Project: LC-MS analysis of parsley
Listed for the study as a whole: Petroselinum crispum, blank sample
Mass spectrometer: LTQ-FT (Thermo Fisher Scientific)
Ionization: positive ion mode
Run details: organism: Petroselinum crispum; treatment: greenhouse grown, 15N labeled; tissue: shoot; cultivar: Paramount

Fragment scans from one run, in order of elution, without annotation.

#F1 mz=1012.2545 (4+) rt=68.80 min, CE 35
777.410 (37), 870.465 (24), 872.194 (47), 923.172 (50), 930.867 (22), 956.589 (27), 1089.946 (52), 1091.611 (100), 1092.259 (30), 1139.166 (40), 1177.278 (43), 1178.073 (40), 1227.573 (69), 1228.537 (27)

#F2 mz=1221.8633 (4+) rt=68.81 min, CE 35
889.539 (13), 890.204 (25), 977.935 (19), 990.020 (64), 1089.964 (100), 1090.983 (14), 1175.917 (15), 1274.729 (28), 1275.603 (13), 1474.628 (13), 1485.194 (13), 1485.795 (13), 1491.545 (19), 1531.039 (15)

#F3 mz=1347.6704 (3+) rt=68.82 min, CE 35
677.774 (24), 741.678 (33), 1042.746 (41), 1196.403 (100), 1225.284 (50), 1261.979 (82), 1266.156 (85), 1383.396 (71), 1433.022 (81), 1489.391 (87), 1574.303 (23), 1631.608 (45), 1632.275 (84), 1838.212 (93)

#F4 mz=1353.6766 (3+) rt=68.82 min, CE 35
898.955 (17), 1067.185 (15), 1235.012 (41), 1250.271 (24), 1277.242 (11), 1303.912 (100), 1336.672 (20), 1387.973 (26), 1391.338 (20), 1490.147 (81), 1491.304 (34), 1497.450 (23), 1631.742 (24), 1861.417 (25)

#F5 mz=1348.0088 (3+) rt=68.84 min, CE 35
777.165 (19), 1044.258 (16), 1045.070 (19), 1177.171 (10), 1277.235 (21), 1382.980 (62), 1383.682 (20), 1432.658 (14), 1433.432 (50), 1489.636 (33), 1490.397 (100), 1491.298 (11), 1632.992 (77), 1633.982 (9)

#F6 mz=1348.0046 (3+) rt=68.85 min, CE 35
611.352 (8), 775.792 (7), 1044.204 (14), 1045.127 (14), 1177.271 (11), 1277.239 (11), 1382.819 (36), 1432.413 (17), 1433.419 (10), 1489.069 (27), 1489.886 (100), 1491.038 (27), 1632.548 (59), 1633.698 (30)

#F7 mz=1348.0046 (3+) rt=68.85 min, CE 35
776.935 (17), 1045.092 (15), 1177.539 (9), 1227.099 (15), 1277.257 (8), 1382.804 (7), 1383.624 (25), 1433.494 (34), 1434.298 (9), 1490.491 (100), 1491.154 (23), 1633.041 (32), 1633.786 (25), 1634.388 (13)

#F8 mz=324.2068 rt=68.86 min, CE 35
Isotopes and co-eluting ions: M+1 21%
212.063 (3), 222.121 (3), 268.164 (100), 306.285 (1)

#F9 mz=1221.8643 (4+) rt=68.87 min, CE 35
778.229 (15), 877.871 (27), 889.779 (27), 978.818 (15), 989.996 (48), 991.252 (21), 1089.957 (100), 1091.029 (25), 1274.649 (51), 1407.192 (19), 1408.116 (27), 1485.619 (34), 1491.200 (69), 1492.187 (28)

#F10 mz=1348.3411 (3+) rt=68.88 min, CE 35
777.270 (27), 778.076 (14), 1044.249 (16), 1176.623 (20), 1382.562 (25), 1383.256 (28), 1432.734 (86), 1433.532 (27), 1489.424 (100), 1490.236 (60), 1633.079 (72), 1633.952 (18), 1764.558 (14), 1858.142 (15)

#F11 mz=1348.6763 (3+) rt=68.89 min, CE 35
777.066 (19), 1043.837 (18), 1045.160 (34), 1090.947 (15), 1276.156 (17), 1277.262 (22), 1382.633 (27), 1383.311 (62), 1433.021 (43), 1433.891 (24), 1490.044 (100), 1490.677 (76), 1633.081 (87), 1633.819 (75)

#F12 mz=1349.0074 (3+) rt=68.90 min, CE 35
1045.159 (19), 1227.470 (15), 1260.824 (16), 1276.218 (12), 1277.181 (23), 1382.955 (24), 1383.676 (86), 1433.349 (63), 1434.287 (21), 1490.066 (44), 1490.686 (100), 1491.379 (30), 1633.109 (74), 1633.797 (77)

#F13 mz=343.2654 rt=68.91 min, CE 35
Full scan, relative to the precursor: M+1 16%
247.212 (2), 269.089 (1), 283.206 (1), 307.270 (3), 315.341 (5), 325.142 (100)

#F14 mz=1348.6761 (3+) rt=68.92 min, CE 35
776.932 (11), 1043.864 (8), 1045.019 (11), 1062.846 (10), 1138.410 (8), 1277.102 (8), 1383.116 (42), 1384.069 (13), 1433.010 (24), 1433.619 (16), 1490.033 (100), 1490.984 (26), 1633.184 (44), 1633.911 (23)

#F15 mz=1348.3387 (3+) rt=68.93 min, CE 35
1025.944 (8), 1044.343 (14), 1046.162 (9), 1140.627 (8), 1177.578 (10), 1382.336 (21), 1383.015 (24), 1421.336 (10), 1432.620 (33), 1433.870 (15), 1489.548 (100), 1490.391 (36), 1632.757 (36), 1633.471 (13)

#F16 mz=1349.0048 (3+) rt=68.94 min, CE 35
777.036 (22), 1045.105 (17), 1046.296 (11), 1064.011 (12), 1276.928 (22), 1317.948 (10), 1383.461 (62), 1384.417 (24), 1433.251 (48), 1489.924 (31), 1490.653 (84), 1491.504 (11), 1633.546 (100), 1634.608 (10)

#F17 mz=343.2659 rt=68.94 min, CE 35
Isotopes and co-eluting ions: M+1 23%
108.958 (1), 247.166 (2), 307.237 (4), 314.376 (14), 325.228 (100)

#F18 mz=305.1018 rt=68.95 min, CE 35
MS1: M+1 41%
203.004 (100), 287.141 (2)

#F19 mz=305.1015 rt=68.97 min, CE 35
202.985 (100), 287.234 (2)

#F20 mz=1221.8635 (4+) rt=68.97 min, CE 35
877.971 (10), 889.611 (10), 978.136 (37), 979.233 (9), 990.025 (32), 1090.073 (100), 1091.100 (12), 1106.999 (13), 1114.122 (25), 1262.753 (10), 1407.963 (37), 1479.164 (13), 1485.207 (19), 1491.596 (13)

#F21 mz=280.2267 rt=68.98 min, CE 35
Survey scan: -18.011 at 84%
128.063 (4), 164.955 (8), 194.035 (8), 202.947 (32), 221.235 (12), 222.108 (7), 235.239 (3), 236.000 (5), 238.299 (5), 244.812 (4), 262.055 (100), 262.877 (6), 263.900 (4), 265.036 (42)

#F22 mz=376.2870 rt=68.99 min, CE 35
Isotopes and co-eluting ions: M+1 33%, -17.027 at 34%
122.972 (16), 171.058 (16), 227.163 (13), 280.174 (23), 313.389 (29), 327.177 (12), 334.944 (12), 341.171 (19), 344.825 (15), 348.311 (33), 357.738 (19), 358.358 (100), 359.363 (61), 362.077 (16)

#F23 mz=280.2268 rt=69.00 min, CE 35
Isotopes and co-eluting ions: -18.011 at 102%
127.934 (4), 165.121 (6), 193.956 (3), 201.953 (5), 203.220 (44), 207.757 (3), 217.847 (3), 221.143 (14), 222.187 (5), 236.191 (4), 237.971 (5), 249.096 (5), 262.064 (100), 265.048 (25)

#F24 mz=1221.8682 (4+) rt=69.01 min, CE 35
878.198 (36), 879.064 (21), 889.985 (19), 978.026 (41), 990.070 (58), 1089.978 (100), 1091.221 (28), 1275.164 (22), 1370.288 (30), 1408.295 (18), 1442.178 (27), 1479.555 (18), 1485.618 (56), 1491.578 (86)

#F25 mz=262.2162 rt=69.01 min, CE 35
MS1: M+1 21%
147.054 (2), 160.918 (1), 203.112 (100), 244.150 (2)

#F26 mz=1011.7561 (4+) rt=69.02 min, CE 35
629.232 (22), 797.604 (17), 933.591 (30), 976.162 (25), 1016.790 (26), 1089.304 (100), 1141.452 (14), 1178.257 (18), 1199.109 (15), 1220.413 (34), 1226.851 (43), 1227.552 (58), 1232.739 (14), 1383.436 (14)

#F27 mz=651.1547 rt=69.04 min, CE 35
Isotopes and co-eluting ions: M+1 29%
271.062 (100), 403.148 (2), 433.086 (5), 475.062 (3), 501.135 (2), 519.136 (63), 565.050 (6)

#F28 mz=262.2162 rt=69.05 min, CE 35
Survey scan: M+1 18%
147.083 (3), 161.007 (1), 203.125 (100)

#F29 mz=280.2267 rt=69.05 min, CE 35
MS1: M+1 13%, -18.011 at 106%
94.990 (4), 159.090 (3), 165.078 (5), 203.106 (60), 221.102 (7), 222.095 (5), 235.996 (11), 238.200 (5), 252.014 (9), 254.170 (3), 262.144 (100), 263.021 (7), 263.788 (4), 265.009 (20)

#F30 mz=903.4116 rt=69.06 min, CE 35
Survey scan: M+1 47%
617.447 (2), 619.393 (4), 651.404 (10), 705.466 (1), 723.241 (8), 741.268 (100), 743.457 (1), 763.426 (1), 765.410 (1), 783.349 (2), 831.299 (1), 849.463 (3), 867.313 (3), 885.358 (3)

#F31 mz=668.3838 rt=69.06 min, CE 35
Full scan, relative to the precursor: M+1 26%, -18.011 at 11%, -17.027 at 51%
235.074 (67), 286.999 (43), 337.257 (65), 340.995 (30), 453.442 (43), 471.413 (100), 482.010 (25), 585.835 (22), 608.301 (38), 615.299 (24), 632.605 (22), 633.455 (36), 650.233 (81), 651.136 (50)

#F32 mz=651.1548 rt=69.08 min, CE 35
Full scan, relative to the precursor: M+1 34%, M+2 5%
271.044 (100), 313.193 (1), 403.160 (2), 433.102 (5), 475.121 (3), 519.036 (59), 565.180 (6), 633.218 (1)

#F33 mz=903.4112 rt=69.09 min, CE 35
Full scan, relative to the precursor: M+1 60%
617.452 (2), 619.385 (5), 633.280 (2), 651.365 (13), 705.444 (2), 723.238 (10), 741.249 (100), 745.256 (1), 765.324 (2), 783.319 (2), 831.306 (1), 849.267 (3), 867.364 (3), 885.262 (3)

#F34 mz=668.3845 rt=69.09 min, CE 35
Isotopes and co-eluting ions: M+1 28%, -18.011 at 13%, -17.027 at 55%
207.166 (22), 213.125 (10), 235.097 (14), 250.968 (18), 309.298 (12), 313.015 (35), 457.271 (36), 469.255 (11), 471.233 (30), 485.206 (15), 570.341 (10), 632.053 (16), 633.122 (36), 650.516 (100)

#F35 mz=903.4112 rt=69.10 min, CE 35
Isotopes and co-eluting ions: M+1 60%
620.356 (4), 651.501 (3), 652.371 (10), 706.197 (2), 723.665 (2), 724.315 (8), 741.223 (17), 742.278 (100), 766.310 (3), 808.198 (2), 814.500 (2), 850.342 (3), 868.362 (3), 886.331 (5)

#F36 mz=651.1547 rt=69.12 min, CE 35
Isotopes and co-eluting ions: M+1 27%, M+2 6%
271.013 (100), 272.163 (84), 404.246 (2), 433.153 (2), 434.102 (7), 475.114 (1), 476.050 (6), 519.111 (32), 520.077 (76), 564.856 (4), 566.169 (7), 608.189 (1), 633.410 (2), 634.236 (2)

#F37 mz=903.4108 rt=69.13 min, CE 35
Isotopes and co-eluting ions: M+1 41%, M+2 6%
617.348 (1), 619.271 (6), 633.314 (1), 651.258 (11), 723.208 (8), 741.360 (100), 765.446 (3), 783.250 (1), 831.287 (1), 849.463 (3), 867.256 (2), 885.295 (2)

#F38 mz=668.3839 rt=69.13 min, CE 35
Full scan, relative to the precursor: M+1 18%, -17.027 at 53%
288.133 (33), 323.178 (33), 453.455 (46), 471.229 (100), 528.329 (27), 536.250 (30), 577.771 (45), 598.382 (49), 608.502 (30), 617.438 (29), 632.795 (43), 633.588 (78), 649.965 (93), 651.090 (66)

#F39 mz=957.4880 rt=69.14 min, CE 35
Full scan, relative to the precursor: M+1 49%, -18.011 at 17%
673.360 (5), 687.411 (2), 705.384 (11), 759.383 (3), 777.471 (10), 795.393 (100), 819.432 (2), 837.430 (2), 885.516 (1), 903.447 (4), 921.464 (5), 939.357 (2)

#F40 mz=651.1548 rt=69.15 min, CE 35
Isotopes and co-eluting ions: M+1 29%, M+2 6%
271.064 (100), 272.055 (96), 314.119 (2), 404.224 (4), 434.187 (7), 475.254 (3), 476.259 (5), 502.283 (3), 519.104 (29), 520.178 (79), 565.550 (3), 566.185 (5), 608.239 (3), 633.980 (4)

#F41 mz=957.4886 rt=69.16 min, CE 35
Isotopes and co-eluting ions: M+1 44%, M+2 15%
655.512 (1), 671.281 (1), 673.473 (7), 687.522 (2), 705.385 (11), 759.422 (2), 777.343 (8), 795.313 (100), 819.331 (3), 837.493 (2), 885.485 (2), 903.476 (4), 921.448 (6), 939.450 (2)

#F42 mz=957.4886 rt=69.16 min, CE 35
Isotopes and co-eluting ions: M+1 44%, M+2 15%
656.495 (2), 673.819 (4), 674.541 (4), 705.588 (2), 706.483 (8), 777.819 (4), 778.490 (6), 795.422 (18), 796.453 (100), 820.443 (4), 838.346 (3), 904.458 (6), 922.467 (6), 940.502 (3)

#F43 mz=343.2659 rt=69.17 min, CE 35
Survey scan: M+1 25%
247.206 (1), 269.107 (1), 283.210 (1), 297.264 (1), 307.345 (5), 314.386 (13), 325.293 (100), 326.317 (1)

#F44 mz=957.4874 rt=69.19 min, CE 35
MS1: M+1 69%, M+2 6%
655.365 (1), 673.380 (7), 687.551 (1), 705.417 (13), 759.426 (1), 776.921 (1), 777.527 (7), 795.367 (100), 819.427 (4), 837.266 (2), 885.402 (2), 903.340 (6), 921.442 (5), 939.422 (3)

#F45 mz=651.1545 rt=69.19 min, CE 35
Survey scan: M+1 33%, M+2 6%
271.067 (100), 272.063 (75), 313.207 (2), 402.982 (2), 404.365 (3), 433.063 (2), 434.103 (6), 476.084 (3), 502.126 (2), 519.082 (29), 520.088 (71), 565.188 (3), 566.106 (8), 633.568 (2)

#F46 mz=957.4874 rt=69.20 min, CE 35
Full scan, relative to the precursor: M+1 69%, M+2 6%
673.365 (4), 674.261 (7), 705.380 (3), 706.554 (13), 760.567 (2), 778.504 (10), 795.523 (27), 796.406 (100), 820.422 (5), 838.136 (3), 886.361 (3), 904.394 (7), 922.429 (7), 940.454 (3)

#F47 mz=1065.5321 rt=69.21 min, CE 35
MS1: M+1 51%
347.380 (2), 410.092 (3), 481.173 (2), 569.062 (2), 799.330 (4), 867.328 (12), 899.348 (2), 974.193 (2), 991.768 (2), 1021.237 (4), 1028.865 (6), 1029.506 (43), 1037.726 (2), 1047.385 (100)

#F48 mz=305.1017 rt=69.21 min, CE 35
203.096 (100), 287.150 (2)

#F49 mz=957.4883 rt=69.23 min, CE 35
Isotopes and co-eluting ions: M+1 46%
673.540 (2), 674.428 (5), 705.482 (3), 706.388 (9), 760.488 (2), 777.562 (2), 778.461 (5), 794.701 (1), 796.232 (100), 820.421 (4), 886.418 (2), 904.379 (5), 922.408 (5), 940.301 (2)

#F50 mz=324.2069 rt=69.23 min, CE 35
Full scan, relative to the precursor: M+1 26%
212.150 (3), 268.129 (100), 306.178 (1)

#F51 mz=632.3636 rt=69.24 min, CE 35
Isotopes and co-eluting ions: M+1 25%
271.072 (2), 417.306 (16), 435.336 (87), 478.392 (1), 490.136 (2), 501.360 (1), 513.292 (2), 543.284 (2), 579.258 (100), 596.933 (2), 597.536 (5), 600.374 (3), 614.333 (10), 615.216 (4)

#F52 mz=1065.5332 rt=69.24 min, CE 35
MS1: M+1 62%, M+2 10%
737.418 (3), 795.294 (7), 867.307 (3), 869.225 (2), 885.331 (6), 899.326 (2), 900.220 (3), 917.355 (4), 945.549 (3), 966.877 (2), 1000.789 (2), 1011.093 (3), 1029.391 (50), 1047.272 (100)

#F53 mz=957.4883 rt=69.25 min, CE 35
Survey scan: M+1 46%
673.372 (3), 675.508 (5), 706.671 (5), 707.541 (5), 778.177 (3), 778.800 (3), 779.472 (10), 795.350 (9), 796.465 (24), 797.410 (100), 887.292 (3), 905.458 (7), 923.301 (7), 941.465 (5)

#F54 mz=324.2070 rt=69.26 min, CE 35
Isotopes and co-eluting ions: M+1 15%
212.134 (3), 268.132 (100)

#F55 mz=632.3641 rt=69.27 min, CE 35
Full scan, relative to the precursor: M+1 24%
283.738 (1), 417.377 (14), 435.368 (82), 501.149 (1), 560.469 (1), 561.411 (2), 579.264 (100), 597.469 (4), 604.646 (5), 614.315 (7), 618.721 (1)

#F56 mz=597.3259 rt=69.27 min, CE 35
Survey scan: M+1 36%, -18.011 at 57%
303.099 (28), 425.218 (35), 433.078 (78), 435.455 (28), 453.512 (28), 467.364 (58), 497.186 (41), 520.603 (27), 537.438 (30), 553.059 (52), 560.859 (30), 561.567 (29), 578.479 (40), 579.357 (100)

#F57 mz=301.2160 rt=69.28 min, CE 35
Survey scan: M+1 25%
118.975 (3), 123.098 (4), 133.041 (5), 151.073 (20), 171.092 (3), 173.135 (7), 175.082 (100), 255.229 (3), 259.077 (3), 265.230 (8), 269.093 (3), 283.047 (23), 286.118 (18), 287.229 (3)

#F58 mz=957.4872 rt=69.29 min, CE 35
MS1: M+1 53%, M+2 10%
673.595 (4), 674.730 (4), 675.601 (3), 706.467 (5), 707.525 (13), 761.460 (4), 779.235 (11), 795.400 (10), 796.486 (33), 797.415 (100), 839.318 (2), 905.447 (5), 923.450 (6), 941.497 (3)

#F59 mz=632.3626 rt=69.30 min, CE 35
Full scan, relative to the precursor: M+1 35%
238.182 (2), 359.201 (2), 417.444 (17), 435.232 (100), 448.299 (2), 484.375 (1), 543.230 (1), 544.484 (1), 561.315 (5), 579.257 (87), 595.994 (3), 597.233 (6), 604.163 (4), 613.832 (3)

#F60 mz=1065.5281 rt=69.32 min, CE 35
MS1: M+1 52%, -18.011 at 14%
480.756 (4), 660.840 (3), 681.376 (1), 703.286 (1), 791.762 (3), 879.664 (2), 885.183 (4), 903.359 (2), 961.148 (2), 985.469 (6), 1001.510 (2), 1029.170 (36), 1047.280 (100)

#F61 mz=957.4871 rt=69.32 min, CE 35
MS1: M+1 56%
673.432 (5), 675.200 (4), 706.363 (4), 707.484 (9), 761.437 (2), 778.326 (2), 779.412 (9), 795.487 (11), 796.553 (29), 797.447 (100), 839.382 (2), 905.282 (7), 923.375 (5), 941.267 (4)

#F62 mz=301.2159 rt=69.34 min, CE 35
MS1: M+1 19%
118.977 (2), 123.146 (3), 133.007 (7), 145.046 (2), 151.031 (21), 170.990 (2), 173.174 (8), 175.036 (100), 241.188 (2), 255.189 (3), 265.265 (6), 283.182 (17), 284.294 (2), 286.120 (17)

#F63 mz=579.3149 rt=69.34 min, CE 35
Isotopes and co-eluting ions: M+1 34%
229.094 (14), 267.127 (20), 285.160 (21), 311.117 (30), 321.283 (17), 339.189 (41), 367.291 (42), 377.294 (22), 395.281 (48), 417.304 (16), 435.273 (52), 505.229 (30), 543.116 (32), 561.201 (100)

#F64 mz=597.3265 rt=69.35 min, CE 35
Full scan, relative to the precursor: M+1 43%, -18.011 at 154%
175.219 (11), 227.206 (14), 263.284 (18), 271.080 (12), 388.946 (8), 428.218 (18), 432.992 (63), 435.336 (17), 506.410 (8), 519.057 (12), 553.137 (31), 561.414 (10), 568.042 (38), 579.415 (100)

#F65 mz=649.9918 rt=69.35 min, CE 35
271.121 (56), 272.004 (29), 303.223 (17), 349.197 (18), 399.214 (17), 417.398 (16), 431.286 (16), 443.062 (18), 517.477 (47), 519.069 (20), 587.524 (20), 615.761 (34), 617.257 (20), 631.318 (100)

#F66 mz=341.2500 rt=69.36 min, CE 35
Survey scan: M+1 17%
109.020 (3), 121.078 (2), 135.059 (4), 147.036 (2), 161.014 (1), 175.132 (2), 203.096 (1), 231.102 (2), 245.219 (1), 247.186 (4), 283.226 (3), 299.245 (4), 305.300 (5), 323.222 (100)

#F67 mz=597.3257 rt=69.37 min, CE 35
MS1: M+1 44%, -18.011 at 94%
305.290 (13), 367.012 (13), 389.168 (9), 433.061 (50), 451.257 (15), 492.511 (15), 497.309 (11), 509.316 (21), 511.053 (13), 548.550 (13), 553.204 (46), 577.709 (17), 579.197 (100), 580.060 (20)

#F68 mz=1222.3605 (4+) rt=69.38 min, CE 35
757.994 (23), 878.176 (39), 977.397 (15), 978.129 (25), 990.002 (75), 990.754 (12), 1062.599 (20), 1078.856 (18), 1089.922 (100), 1274.675 (19), 1370.040 (32), 1407.587 (17), 1485.526 (23), 1491.098 (37)

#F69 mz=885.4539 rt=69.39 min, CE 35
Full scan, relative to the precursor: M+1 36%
601.385 (4), 633.395 (31), 687.576 (3), 705.301 (10), 722.808 (13), 723.409 (100), 729.413 (2), 747.509 (3), 765.112 (1), 765.736 (1), 813.439 (2), 831.465 (4), 849.541 (8), 867.265 (4)

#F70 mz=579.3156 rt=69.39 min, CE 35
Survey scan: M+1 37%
239.080 (12), 241.199 (11), 257.125 (11), 267.106 (20), 311.255 (13), 313.272 (9), 339.246 (20), 367.125 (26), 395.195 (34), 435.282 (43), 505.285 (26), 525.194 (12), 543.357 (32), 561.222 (100)

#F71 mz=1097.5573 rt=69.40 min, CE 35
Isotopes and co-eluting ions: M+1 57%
651.321 (4), 737.224 (2), 755.364 (4), 773.425 (66), 797.350 (2), 815.360 (4), 863.454 (3), 881.589 (5), 899.588 (5), 917.396 (8), 935.333 (100), 977.373 (2), 1061.377 (6), 1079.421 (2)

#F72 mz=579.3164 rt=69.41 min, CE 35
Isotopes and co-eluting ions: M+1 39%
267.050 (26), 269.268 (25), 311.184 (27), 321.357 (38), 339.204 (32), 367.283 (78), 377.283 (29), 395.142 (49), 435.258 (58), 501.378 (24), 505.343 (38), 525.379 (28), 543.356 (70), 561.418 (100)

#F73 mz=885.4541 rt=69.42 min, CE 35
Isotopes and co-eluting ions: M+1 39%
601.392 (6), 633.418 (24), 657.428 (1), 687.234 (1), 705.469 (7), 723.346 (100), 747.400 (2), 763.369 (1), 794.961 (2), 795.706 (3), 813.196 (2), 831.394 (7), 849.404 (4), 867.395 (3)

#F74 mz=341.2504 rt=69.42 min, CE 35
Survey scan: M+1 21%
109.053 (2), 120.977 (3), 134.999 (4), 147.033 (2), 149.140 (3), 161.011 (2), 174.995 (2), 217.168 (2), 245.164 (2), 247.282 (5), 283.281 (4), 299.335 (2), 305.250 (4), 323.222 (100)

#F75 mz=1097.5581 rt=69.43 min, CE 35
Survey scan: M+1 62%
683.380 (4), 772.879 (8), 773.488 (49), 797.552 (5), 863.290 (2), 881.316 (6), 898.937 (2), 899.570 (6), 917.260 (4), 934.786 (8), 935.404 (100), 1025.408 (2), 1061.335 (9), 1079.550 (2)

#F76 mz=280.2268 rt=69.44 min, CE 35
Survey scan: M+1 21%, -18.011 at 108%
128.149 (7), 188.168 (7), 203.213 (63), 204.859 (7), 205.993 (11), 221.192 (11), 234.023 (15), 235.956 (31), 236.961 (6), 249.040 (8), 252.181 (15), 262.154 (100), 264.037 (15), 265.071 (45)

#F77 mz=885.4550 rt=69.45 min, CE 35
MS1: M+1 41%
511.278 (1), 601.401 (6), 633.414 (31), 686.893 (1), 687.527 (2), 705.406 (10), 723.301 (100), 745.549 (1), 747.479 (3), 759.497 (2), 765.372 (3), 795.480 (4), 831.435 (7), 849.311 (3)

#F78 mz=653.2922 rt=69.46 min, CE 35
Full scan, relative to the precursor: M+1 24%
271.018 (96), 272.129 (87), 273.111 (35), 425.282 (8), 435.256 (9), 441.182 (28), 469.018 (7), 477.088 (8), 519.313 (25), 520.085 (14), 521.147 (100), 567.056 (11), 593.402 (7), 635.050 (26)

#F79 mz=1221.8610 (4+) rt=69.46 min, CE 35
778.065 (16), 866.107 (13), 866.913 (17), 877.867 (37), 911.838 (15), 978.087 (45), 989.900 (70), 1079.392 (12), 1090.023 (100), 1108.747 (11), 1274.293 (24), 1371.571 (11), 1491.100 (50), 1911.358 (16)

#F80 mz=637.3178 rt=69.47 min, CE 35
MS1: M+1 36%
241.280 (1), 301.079 (2), 425.235 (100), 426.341 (4), 453.281 (51), 454.377 (2), 475.281 (2), 618.891 (1), 619.497 (1)

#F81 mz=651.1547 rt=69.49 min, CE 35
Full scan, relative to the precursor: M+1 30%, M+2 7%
271.039 (100), 313.149 (1), 403.127 (3), 433.095 (5), 475.011 (2), 501.184 (1), 519.031 (62), 565.080 (6), 579.308 (1), 633.188 (2)

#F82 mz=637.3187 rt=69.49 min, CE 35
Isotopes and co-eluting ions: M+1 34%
300.961 (2), 309.347 (2), 425.283 (100), 426.225 (1), 453.251 (48), 454.340 (3), 475.226 (3), 505.138 (1), 619.217 (3)

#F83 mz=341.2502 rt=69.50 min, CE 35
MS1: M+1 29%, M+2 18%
120.979 (2), 123.020 (2), 135.093 (4), 147.001 (4), 149.146 (3), 174.943 (2), 227.092 (2), 243.223 (2), 245.131 (2), 283.169 (7), 299.362 (3), 305.254 (3), 309.194 (2), 323.259 (100)

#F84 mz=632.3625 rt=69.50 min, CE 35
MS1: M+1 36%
371.135 (3), 418.332 (10), 435.365 (19), 436.321 (86), 459.506 (3), 495.449 (4), 541.446 (4), 579.533 (8), 580.414 (100), 589.236 (4), 597.887 (5), 601.156 (29), 615.230 (10), 616.099 (3)

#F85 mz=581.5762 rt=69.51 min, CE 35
265.274 (17), 267.136 (15), 361.400 (20), 373.002 (29), 399.197 (16), 417.280 (18), 435.492 (22), 441.138 (31), 515.380 (25), 522.582 (15), 537.278 (29), 545.841 (63), 563.301 (100), 564.207 (41)

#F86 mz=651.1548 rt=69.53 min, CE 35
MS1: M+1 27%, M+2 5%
271.023 (100), 313.148 (1), 403.272 (2), 433.191 (5), 475.194 (2), 501.195 (1), 519.090 (57), 565.079 (6)

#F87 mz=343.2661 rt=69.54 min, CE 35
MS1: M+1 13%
247.060 (1), 307.260 (3), 314.381 (13), 325.261 (100), 326.174 (1)

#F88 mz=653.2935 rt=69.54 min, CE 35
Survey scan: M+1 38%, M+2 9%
271.032 (91), 272.100 (75), 273.091 (45), 309.222 (9), 441.181 (16), 469.101 (9), 477.267 (4), 502.781 (6), 519.052 (21), 520.026 (31), 521.046 (100), 566.766 (5), 609.075 (8), 635.119 (24)

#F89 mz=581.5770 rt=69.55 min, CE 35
304.130 (33), 368.186 (16), 395.732 (32), 411.118 (17), 417.033 (48), 429.799 (25), 435.279 (16), 503.603 (16), 522.969 (30), 527.499 (20), 545.283 (28), 546.050 (29), 563.520 (100), 564.513 (25)

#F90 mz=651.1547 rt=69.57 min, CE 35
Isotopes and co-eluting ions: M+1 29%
271.038 (100), 272.134 (88), 403.372 (2), 433.233 (3), 434.261 (7), 475.003 (3), 476.117 (7), 519.104 (28), 520.127 (96), 561.853 (1), 564.985 (4), 566.117 (10), 633.588 (4), 634.605 (2)

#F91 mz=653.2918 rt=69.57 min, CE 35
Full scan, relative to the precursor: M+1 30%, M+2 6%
271.038 (82), 272.111 (74), 273.116 (55), 403.221 (7), 433.035 (6), 441.181 (42), 476.906 (6), 519.023 (16), 520.151 (39), 521.173 (100), 567.117 (12), 618.141 (6), 634.805 (17), 635.588 (10)
